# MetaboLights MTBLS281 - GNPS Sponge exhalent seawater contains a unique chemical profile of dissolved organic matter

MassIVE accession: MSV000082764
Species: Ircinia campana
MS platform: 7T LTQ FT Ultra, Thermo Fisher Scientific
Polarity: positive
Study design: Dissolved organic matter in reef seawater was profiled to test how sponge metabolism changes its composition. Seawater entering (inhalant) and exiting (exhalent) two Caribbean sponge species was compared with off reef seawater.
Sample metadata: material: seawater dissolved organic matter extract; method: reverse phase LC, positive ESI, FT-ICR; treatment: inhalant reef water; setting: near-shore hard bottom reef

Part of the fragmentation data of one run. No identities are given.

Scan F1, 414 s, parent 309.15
247.123=7 263.075=14 264.115=6 265.151=12
273.090=7 278.118=8 279.161=9 290.204=24
291.107=100 292.051=13

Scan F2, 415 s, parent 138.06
81.952=11 82.999=8 94.977=26 95.993=100
96.925=35 108.960=22 110.004=72 111.021=37
119.951=64 120.919=24

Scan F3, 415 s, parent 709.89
629.200=18 647.236=22 648.057=14 665.276=12
666.037=14 673.179=23 673.906=18 691.211=100
692.160=91 700.141=19

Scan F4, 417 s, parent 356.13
294.095=6 296.307=4 310.075=12 311.093=6
312.152=11 320.000=12 326.208=5 337.122=22
338.118=100 339.011=19

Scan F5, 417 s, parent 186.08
125.962=20 126.951=4 137.976=8 139.995=21
142.009=14 144.031=27 153.989=4 158.073=6
167.959=100 168.895=10

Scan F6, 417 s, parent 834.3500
508.043=12 745.269=20 756.036=12 790.466=30
798.257=42 803.234=18 804.414=15 808.063=19
816.060=100 816.876=27

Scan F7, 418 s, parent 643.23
428.171=12 581.179=9 596.798=7 598.258=7
599.174=18 607.099=13 613.348=14 624.378=19
625.168=100 626.196=18

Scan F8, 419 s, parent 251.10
205.021=4 208.064=9 232.137=6 232.975=100
234.023=4

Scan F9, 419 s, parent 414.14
351.091=5 352.177=7 368.185=9 370.210=13
378.093=15 378.930=7 384.104=8 395.221=17
396.083=100 397.068=25

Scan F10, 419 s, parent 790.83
658.573=8 691.338=8 710.060=12 728.057=11
736.631=16 746.081=18 747.320=11 755.239=13
772.320=100 773.223=34

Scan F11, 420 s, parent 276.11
204.038=7 216.073=16 230.109=24 231.042=6
232.084=19 246.132=10 248.125=11 257.107=13
258.136=100 259.009=13

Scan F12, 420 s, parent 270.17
182.115=6 196.020=12 210.042=17 224.165=14
226.119=12 234.046=13 240.220=12 242.168=6
252.069=100 253.063=10
